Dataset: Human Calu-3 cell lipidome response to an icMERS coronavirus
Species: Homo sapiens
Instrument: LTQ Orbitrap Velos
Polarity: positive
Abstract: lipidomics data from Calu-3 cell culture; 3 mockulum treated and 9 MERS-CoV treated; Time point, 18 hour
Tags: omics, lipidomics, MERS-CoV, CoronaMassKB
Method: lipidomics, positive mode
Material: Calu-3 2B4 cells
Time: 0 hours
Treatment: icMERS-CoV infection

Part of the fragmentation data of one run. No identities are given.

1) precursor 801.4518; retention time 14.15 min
412.2206/100
356.1584/34
355.1500/31
313.1510/5

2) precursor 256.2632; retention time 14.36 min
239.2057/56
238.1216/73
221.1638/9
220.1350/26
215.2125/8
214.0510/17
199.1010/8
197.1211/7
196.0870/100
195.1870/21
192.1656/7
173.0425/6
123.0503/6
88.0934/5

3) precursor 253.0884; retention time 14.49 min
236.1962/7
235.1655/100
221.0925/41
217.2291/10
211.0399/26
207.1953/7
196.1277/10
195.0412/14
192.9651/19
165.1229/6
151.0935/10
137.1145/6
123.1306/6
58.9432/9

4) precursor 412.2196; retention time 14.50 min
412.2208/79
369.2152/4
356.1584/81
355.1505/100
328.1636/2
313.1527/21
257.0899/4

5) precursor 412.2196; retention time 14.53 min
369.2208/15
356.1585/100
355.1823/35
313.1353/9

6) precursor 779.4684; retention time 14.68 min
779.4717/96
762.1083/84
761.1464/100
737.4628/33
721.3889/32
681.5037/33
677.6293/88
676.4755/35
662.5038/33
630.3678/28
594.6221/61
593.7708/46
580.5903/37
517.4537/42

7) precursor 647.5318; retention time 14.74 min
629.5834/11
601.7115/3
600.5866/32
536.5101/7
535.4568/100
534.5142/4
526.5282/11
509.5232/3
508.4544/67
488.5582/2
471.4975/3
460.4707/4
396.3599/5
140.1183/4

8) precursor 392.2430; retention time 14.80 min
392.2451/77
364.2493/3
308.1872/100
307.1847/100
306.1812/31

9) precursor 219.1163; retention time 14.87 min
201.2270/99
191.0618/25
178.0044/84
177.1010/28
175.1489/22
163.0709/84
159.0217/25
149.0629/59
141.0146/75
135.0217/44
123.0861/15
120.9995/21
109.0164/14
90.9667/100

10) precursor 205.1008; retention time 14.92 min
200.1210/14
188.1678/7
187.1369/46
177.1705/18
163.9346/100
163.2042/58
149.1091/68
147.8759/9
146.9604/41
145.0488/10
134.9988/56
122.9720/26
121.0696/24
109.1462/10

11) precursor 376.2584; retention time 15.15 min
359.2009/38
358.1708/100
348.2536/7
319.2069/8
318.1454/6
316.1712/8
303.2091/19
302.2221/33
294.1934/21
293.1919/81
292.3209/8
275.1616/7
255.2348/12
209.1521/17

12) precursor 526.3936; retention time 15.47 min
509.4328/100
508.4605/11
385.2972/64
227.1592/20
